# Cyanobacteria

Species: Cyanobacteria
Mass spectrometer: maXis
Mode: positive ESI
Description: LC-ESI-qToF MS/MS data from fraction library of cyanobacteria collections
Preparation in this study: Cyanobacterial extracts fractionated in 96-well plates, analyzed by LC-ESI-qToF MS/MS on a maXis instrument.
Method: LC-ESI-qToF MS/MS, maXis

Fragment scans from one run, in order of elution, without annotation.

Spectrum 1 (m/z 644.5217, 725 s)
(265.177,10%) / (405.284,9%) / (519.447,10%) / (577.867,12%) / (606.362,10%) / (610.918,12%) / (641.442,10%) / (642.604,10%) / (642.912,10%) / (644.522,100%)

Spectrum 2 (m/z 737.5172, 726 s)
(158.963,3%) / (226.952,5%) / (362.925,3%) / (483.293,10%) / (484.282,4%) / (495.294,9%) / (496.299,2%) / (734.493,2%) / (735.484,4%) / (737.518,100%)

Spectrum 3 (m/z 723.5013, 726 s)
(226.951,5%) / (469.282,10%) / (470.287,7%) / (495.291,8%) / (660.438,5%) / (685.436,100%) / (686.440,46%) / (687.440,7%) / (721.467,16%) / (723.500,65%)

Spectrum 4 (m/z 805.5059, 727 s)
(146.117,60%) / (495.290,20%) / (498.893,13%) / (583.249,11%) / (737.279,10%) / (737.517,100%) / (738.523,42%) / (739.522,30%) / (801.756,11%) / (805.504,13%)

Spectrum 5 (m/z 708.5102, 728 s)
(439.202,29%) / (495.262,100%) / (496.267,43%) / (551.328,45%) / (552.329,20%) / (607.387,22%) / (663.454,76%) / (664.455,56%) / (706.010,22%) / (708.511,86%)

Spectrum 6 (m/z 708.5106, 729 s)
(439.202,25%) / (440.216,25%) / (495.266,100%) / (496.270,38%) / (551.330,71%) / (552.327,38%) / (607.389,22%) / (663.454,82%) / (664.454,39%) / (708.510,95%)

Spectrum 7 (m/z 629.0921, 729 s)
(363.910,5%) / (438.780,6%) / (536.693,5%) / (600.636,6%) / (606.357,5%) / (609.163,6%) / (626.298,5%) / (627.425,8%) / (627.546,6%) / (629.092,100%)

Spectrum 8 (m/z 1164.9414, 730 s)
(226.953,5%) / (495.564,5%) / (498.899,7%) / (508.580,6%) / (685.434,100%) / (686.441,47%) / (687.440,14%) / (688.443,6%) / (825.456,5%) / (1164.938,11%)

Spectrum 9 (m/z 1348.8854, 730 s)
(226.951,3%) / (362.925,3%) / (685.346,3%) / (685.432,100%) / (686.439,39%) / (687.437,7%) / (688.438,3%) / (703.453,3%) / (726.460,3%) / (1348.882,11%)

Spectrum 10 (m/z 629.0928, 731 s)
(267.168,4%) / (360.250,4%) / (538.364,4%) / (604.760,4%) / (605.744,4%) / (612.257,5%) / (623.075,4%) / (627.170,4%) / (627.546,7%) / (629.092,100%)

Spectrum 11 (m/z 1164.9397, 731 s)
(430.922,5%) / (501.461,6%) / (683.201,6%) / (685.435,100%) / (686.439,51%) / (687.435,13%) / (688.435,8%) / (688.580,5%) / (837.459,6%) / (1164.930,15%)

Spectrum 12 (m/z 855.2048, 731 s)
(189.138,14%) / (583.246,17%) / (601.241,12%) / (607.470,14%) / (723.492,13%) / (851.592,23%) / (852.099,14%) / (852.576,24%) / (853.445,14%) / (855.204,100%)
